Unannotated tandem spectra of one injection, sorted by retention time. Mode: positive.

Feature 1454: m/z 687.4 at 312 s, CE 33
W [≤ 5 %]: 227.1, 395.4
M [5–25 %]: 381.3, 484.4
VS [> 60 %]: 483.4

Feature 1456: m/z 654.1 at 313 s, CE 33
W [≤ 5 %]: 492.2
M [5–25 %]: 253.1, 354.9, 456.4
VS [> 60 %]: 457.1

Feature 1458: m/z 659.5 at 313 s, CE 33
W [≤ 5 %]: 557.3
M [5–25 %]: 395.3, 498.3
VS [> 60 %]: 497.3

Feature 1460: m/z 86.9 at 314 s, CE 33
W [≤ 5 %]: 55.0, 56.9, 69.0
VS [> 60 %]: 86.8

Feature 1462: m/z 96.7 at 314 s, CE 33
S [25–60 %]: 97.0
VS [> 60 %]: 95.9

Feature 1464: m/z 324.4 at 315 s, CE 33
W [≤ 5 %]: 220.2, 235.3, 258.2
M [5–25 %]: 113.0, 221.3, 239.2, 244.3, 261.3, 262.3, 280.4, 286.3, 287.3, 288.2, 304.4, 307.5
S [25–60 %]: 99.9, 305.4
VS [> 60 %]: 306.4

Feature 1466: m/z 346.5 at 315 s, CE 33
M [5–25 %]: 136.1, 163.4, 191.2, 203.1, 258.8, 261.2, 271.0, 275.5, 283.1, 300.2, 311.5, 315.4, 327.2, 329.3
S [25–60 %]: 242.3, 286.5, 346.1
VS [> 60 %]: 328.4

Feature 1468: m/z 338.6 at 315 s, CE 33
W [≤ 5 %]: 135.0, 149.1, 163.3, 177.0, 184.0, 191.2, 198.2, 205.2, 282.4
M [5–25 %]: 212.2, 226.2, 240.3, 254.3, 268.3, 304.3, 322.5
VS [> 60 %]: 303.3, 321.4

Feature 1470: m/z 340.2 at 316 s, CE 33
W [≤ 5 %]: 177.0, 213.3, 229.4, 241.3, 255.4, 260.5, 286.7
M [5–25 %]: 203.1, 243.3, 261.3, 269.3, 305.4, 312.2, 321.7, 323.4
S [25–60 %]: 287.4, 304.4
VS [> 60 %]: 322.4

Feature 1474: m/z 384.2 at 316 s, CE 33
W [≤ 5 %]: 177.2, 179.3, 267.3, 337.5
M [5–25 %]: 161.1, 195.0, 285.3, 321.3, 338.2
S [25–60 %]: 197.0
VS [> 60 %]: 303.3

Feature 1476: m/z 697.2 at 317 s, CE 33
M [5–25 %]: 359.4, 377.3, 663.7, 665.6, 677.6
S [25–60 %]: 253.2, 354.6, 355.3, 483.3, 492.0, 501.6, 660.5, 661.5
VS [> 60 %]: 205.0, 456.6, 457.3, 485.6, 679.7

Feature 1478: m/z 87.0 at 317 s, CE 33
W [≤ 5 %]: 54.9, 56.9, 69.0
VS [> 60 %]: 86.8

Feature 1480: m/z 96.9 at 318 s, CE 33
M [5–25 %]: 96.9
VS [> 60 %]: 95.9

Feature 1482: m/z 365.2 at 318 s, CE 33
W [≤ 5 %]: 163.0, 297.1, 329.5, 332.3, 347.4
M [5–25 %]: 244.2, 319.2, 333.4, 346.5
VS [> 60 %]: 243.1

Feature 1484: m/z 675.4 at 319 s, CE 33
M [5–25 %]: 303.4, 305.2, 321.6, 335.2, 362.3, 489.5, 538.0, 607.0, 629.4, 631.8, 639.0, 639.9, 642.1, 643.2, 656.8, 657.7
S [25–60 %]: 643.9
VS [> 60 %]: 338.5

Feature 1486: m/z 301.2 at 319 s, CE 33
W [≤ 5 %]: 189.0, 255.4
M [5–25 %]: 171.0, 246.1, 283.4
VS [> 60 %]: 245.1

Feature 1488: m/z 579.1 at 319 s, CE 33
VS [> 60 %]: 301.2

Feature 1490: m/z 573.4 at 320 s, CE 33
M [5–25 %]: 383.4, 425.3, 503.6, 504.8, 537.4, 542.4, 553.4, 554.7
S [25–60 %]: 293.1, 294.5, 295.3, 302.2, 526.8, 540.7, 541.6, 555.6, 556.7
VS [> 60 %]: 301.2

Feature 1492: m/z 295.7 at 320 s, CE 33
W [≤ 5 %]: 137.0, 226.4, 228.1, 245.0, 249.3, 264.3, 267.2, 280.8
M [5–25 %]: 221.0, 232.9, 251.0, 259.2, 263.3, 276.1, 278.2
VS [> 60 %]: 227.1, 277.2

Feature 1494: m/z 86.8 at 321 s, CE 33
W [≤ 5 %]: 69.0
VS [> 60 %]: 86.8

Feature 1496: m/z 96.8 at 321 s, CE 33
M [5–25 %]: 97.0
VS [> 60 %]: 95.9

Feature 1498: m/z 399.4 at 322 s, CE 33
W [≤ 5 %]: 342.2
M [5–25 %]: 300.3
S [25–60 %]: 199.0
VS [> 60 %]: 299.2

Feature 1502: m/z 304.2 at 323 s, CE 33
W [≤ 5 %]: 161.1, 187.2, 227.2, 243.2, 257.2, 259.2, 268.2
M [5–25 %]: 127.1, 177.1, 199.0, 205.2, 215.2, 245.3, 267.3, 272.3
VS [> 60 %]: 271.3, 285.3, 286.7

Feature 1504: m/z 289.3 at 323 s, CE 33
W [≤ 5 %]: 123.0, 133.1, 135.0, 147.1, 161.1, 163.0, 187.1, 189.2, 191.2, 201.2, 205.2, 215.3, 229.2
M [5–25 %]: 231.2, 245.3
VS [> 60 %]: 271.2

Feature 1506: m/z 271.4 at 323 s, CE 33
M [5–25 %]: 118.9, 121.0, 123.1, 133.0, 135.1, 149.1, 163.1, 177.2
S [25–60 %]: 147.1, 159.1, 161.2, 173.1, 175.2, 187.2, 189.2, 229.1
VS [> 60 %]: 201.2, 215.2

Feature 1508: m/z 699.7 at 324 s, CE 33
W [≤ 5 %]: 347.3, 421.3
M [5–25 %]: 365.2, 538.5
VS [> 60 %]: 537.6

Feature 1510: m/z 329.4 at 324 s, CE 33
M [5–25 %]: 312.3
VS [> 60 %]: 311.2

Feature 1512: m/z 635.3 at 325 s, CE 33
VS [> 60 %]: 329.4

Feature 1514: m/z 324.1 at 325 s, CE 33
M [5–25 %]: 99.9, 113.1, 221.2, 243.3, 252.2, 259.3, 261.3, 278.3, 280.2, 286.2, 287.4, 288.4, 291.2, 292.2, 307.4, 308.9
S [25–60 %]: 305.3
VS [> 60 %]: 306.4

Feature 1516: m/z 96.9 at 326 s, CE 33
M [5–25 %]: 96.9
VS [> 60 %]: 95.9

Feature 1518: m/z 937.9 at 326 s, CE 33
W [≤ 5 %]: 405.3, 497.5, 776.8
M [5–25 %]: 519.5, 660.7, 775.7
S [25–60 %]: 659.6, 682.6
VS [> 60 %]: 681.5

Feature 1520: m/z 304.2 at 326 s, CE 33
W [≤ 5 %]: 271.3, 285.3
M [5–25 %]: 199.1
VS [> 60 %]: 286.8

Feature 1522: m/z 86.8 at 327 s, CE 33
M [5–25 %]: 86.0
VS [> 60 %]: 86.9

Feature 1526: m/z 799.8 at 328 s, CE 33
M [5–25 %]: 520.4, 522.5
VS [> 60 %]: 519.4, 521.4

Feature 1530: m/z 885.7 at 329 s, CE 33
W [≤ 5 %]: 283.2, 575.4, 580.5, 853.7
M [5–25 %]: 548.4, 579.5, 606.8, 857.7, 858.8
S [25–60 %]: 547.4, 608.5
VS [> 60 %]: 607.5

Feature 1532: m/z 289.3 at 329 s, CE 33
W [≤ 5 %]: 123.0, 147.1, 161.1, 165.1, 175.1, 179.2, 187.1, 201.2, 203.2, 205.2, 229.2, 233.3
M [5–25 %]: 133.1, 135.1, 215.2, 245.3
S [25–60 %]: 231.3
VS [> 60 %]: 271.2

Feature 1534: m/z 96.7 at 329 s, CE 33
W [≤ 5 %]: 68.9, 79.1
VS [> 60 %]: 96.8

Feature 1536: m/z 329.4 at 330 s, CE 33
W [≤ 5 %]: 130.9, 136.9, 207.2, 231.3, 251.5, 252.9, 273.2, 297.2
M [5–25 %]: 187.2, 191.1, 269.3, 283.4, 284.5, 296.5
S [25–60 %]: 312.5
VS [> 60 %]: 282.4, 310.6, 311.4

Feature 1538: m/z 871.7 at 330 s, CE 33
M [5–25 %]: 534.5, 592.6
S [25–60 %]: 533.4, 594.5
VS [> 60 %]: 593.5

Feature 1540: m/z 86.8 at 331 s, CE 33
M [5–25 %]: 86.0
VS [> 60 %]: 86.9

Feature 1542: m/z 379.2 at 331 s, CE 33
M [5–25 %]: 361.1
VS [> 60 %]: 250.1, 362.0

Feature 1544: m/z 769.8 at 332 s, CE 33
M [5–25 %]: 492.4, 520.4
S [25–60 %]: 519.4
VS [> 60 %]: 491.4

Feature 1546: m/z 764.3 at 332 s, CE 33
W [≤ 5 %]: 307.3, 335.5, 475.6, 493.6
M [5–25 %]: 567.5, 729.5
VS [> 60 %]: 585.6

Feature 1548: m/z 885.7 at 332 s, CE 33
W [≤ 5 %]: 575.5, 579.5
M [5–25 %]: 548.4, 857.7, 858.8
S [25–60 %]: 547.5, 608.5
VS [> 60 %]: 607.5

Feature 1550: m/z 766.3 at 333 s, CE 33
W [≤ 5 %]: 307.4, 309.4, 337.5, 475.5, 493.6, 515.5, 730.5
M [5–25 %]: 335.3, 567.5, 568.6, 729.5
S [25–60 %]: 586.7
VS [> 60 %]: 585.7

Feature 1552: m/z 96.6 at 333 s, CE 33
M [5–25 %]: 96.8
VS [> 60 %]: 95.9

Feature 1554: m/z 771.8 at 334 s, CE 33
M [5–25 %]: 493.4, 521.5
S [25–60 %]: 519.5, 520.5
VS [> 60 %]: 491.4, 492.4

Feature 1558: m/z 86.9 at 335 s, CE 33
W [≤ 5 %]: 55.0, 68.9
VS [> 60 %]: 86.8

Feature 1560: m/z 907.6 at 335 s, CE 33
W [≤ 5 %]: 287.0, 628.5, 630.3
M [5–25 %]: 629.3
S [25–60 %]: 554.5
VS [> 60 %]: 553.4

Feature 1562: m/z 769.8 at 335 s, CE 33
M [5–25 %]: 492.6, 520.6
S [25–60 %]: 519.5
VS [> 60 %]: 491.5

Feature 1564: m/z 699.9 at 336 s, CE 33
W [≤ 5 %]: 339.7, 358.4, 412.6, 447.2, 667.7, 682.4
M [5–25 %]: 269.2, 375.1, 430.4
S [25–60 %]: 357.2, 681.4
VS [> 60 %]: 429.4

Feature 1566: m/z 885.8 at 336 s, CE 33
W [≤ 5 %]: 575.5, 579.5
M [5–25 %]: 548.5, 857.8, 858.9
S [25–60 %]: 547.5, 608.5
VS [> 60 %]: 607.4

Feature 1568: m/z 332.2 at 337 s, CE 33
W [≤ 5 %]: 259.3, 268.6, 283.3, 297.3, 299.4, 301.4
M [5–25 %]: 269.3, 313.4, 314.4
VS [> 60 %]: 315.1

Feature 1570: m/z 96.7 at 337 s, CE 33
M [5–25 %]: 96.9
VS [> 60 %]: 95.8

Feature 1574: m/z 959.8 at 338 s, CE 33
W [≤ 5 %]: 798.9
M [5–25 %]: 519.6, 797.7
S [25–60 %]: 682.5
VS [> 60 %]: 681.5

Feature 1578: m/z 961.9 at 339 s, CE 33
W [≤ 5 %]: 519.4, 520.5, 684.6, 797.7
M [5–25 %]: 683.6, 798.7
VS [> 60 %]: 681.6, 682.6

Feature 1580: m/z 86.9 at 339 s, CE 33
M [5–25 %]: 86.0
VS [> 60 %]: 86.9

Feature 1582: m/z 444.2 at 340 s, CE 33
W [≤ 5 %]: 262.2, 308.8, 383.0
M [5–25 %]: 261.2, 315.3, 319.2, 411.3, 412.3, 414.5, 415.2, 416.4, 425.6, 426.6, 428.4
S [25–60 %]: 417.3, 429.6, 430.4
VS [> 60 %]: 427.3

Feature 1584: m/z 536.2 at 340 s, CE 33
W [≤ 5 %]: 221.0, 297.1, 415.3
S [25–60 %]: 298.8
VS [> 60 %]: 281.0, 503.1, 518.9

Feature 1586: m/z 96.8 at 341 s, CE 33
M [5–25 %]: 96.9
VS [> 60 %]: 95.8

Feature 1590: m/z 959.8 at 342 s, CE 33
W [≤ 5 %]: 520.5, 798.8
M [5–25 %]: 519.5, 797.8
S [25–60 %]: 682.6
VS [> 60 %]: 681.6

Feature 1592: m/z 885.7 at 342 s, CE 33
W [≤ 5 %]: 575.4, 579.5
M [5–25 %]: 283.1, 548.4, 608.4, 857.8, 858.8
S [25–60 %]: 547.4
VS [> 60 %]: 607.4

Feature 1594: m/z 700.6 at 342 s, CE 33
W [≤ 5 %]: 358.4, 375.0, 681.1, 682.0, 682.6
M [5–25 %]: 357.3, 429.4, 430.5
VS [> 60 %]: 683.5

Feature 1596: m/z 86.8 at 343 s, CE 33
M [5–25 %]: 86.0
VS [> 60 %]: 86.9

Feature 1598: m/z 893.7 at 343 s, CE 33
W [≤ 5 %]: 614.4
M [5–25 %]: 615.3
S [25–60 %]: 540.4
VS [> 60 %]: 539.4

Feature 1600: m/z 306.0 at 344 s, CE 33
W [≤ 5 %]: 119.0, 123.0, 147.2, 161.1, 165.1, 187.2, 201.3, 229.3, 231.2, 261.2
M [5–25 %]: 179.1, 205.2, 215.2, 233.3, 287.9
S [25–60 %]: 271.3
VS [> 60 %]: 289.3

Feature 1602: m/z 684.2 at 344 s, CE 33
W [≤ 5 %]: 221.2, 251.1, 267.2, 269.1, 281.0, 413.1
M [5–25 %]: 325.1, 355.2, 358.8
S [25–60 %]: 341.2
VS [> 60 %]: 429.1

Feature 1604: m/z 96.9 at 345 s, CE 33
M [5–25 %]: 96.9
VS [> 60 %]: 95.9

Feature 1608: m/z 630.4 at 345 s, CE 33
W [≤ 5 %]: 503.7, 521.6
M [5–25 %]: 333.5, 335.5, 337.4, 595.6
VS [> 60 %]: 613.6

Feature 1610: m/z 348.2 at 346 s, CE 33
VS [> 60 %]: 331.2

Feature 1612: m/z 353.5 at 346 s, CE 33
M [5–25 %]: 158.1, 165.9, 226.6, 276.4, 289.7, 296.6, 322.2, 336.6
S [25–60 %]: 207.0, 215.3, 239.2, 251.9, 256.2, 284.4, 321.3
VS [> 60 %]: 216.8, 320.4, 335.2

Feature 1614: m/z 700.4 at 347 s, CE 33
W [≤ 5 %]: 269.2, 331.3, 339.4, 385.3, 411.5
M [5–25 %]: 358.3, 375.3, 430.4, 680.8, 681.5, 682.6
S [25–60 %]: 357.3, 683.4
VS [> 60 %]: 429.4

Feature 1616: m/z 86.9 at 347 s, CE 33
W [≤ 5 %]: 69.0, 70.0
VS [> 60 %]: 86.8

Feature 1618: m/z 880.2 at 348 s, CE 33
M [5–25 %]: 598.7, 624.6, 793.9, 819.9, 820.8
S [25–60 %]: 575.5, 597.6, 599.6, 605.6, 607.7, 623.7, 844.6, 862.4
VS [> 60 %]: 287.2, 579.7, 601.7, 602.7, 843.4

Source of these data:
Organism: Nicotiana tabacum
This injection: material: leaf; strain: White Burley; method: LC-MS positive ion mode, Thermo LTQ
Study: M-CMV infected Nicotiana tabacum
Accession: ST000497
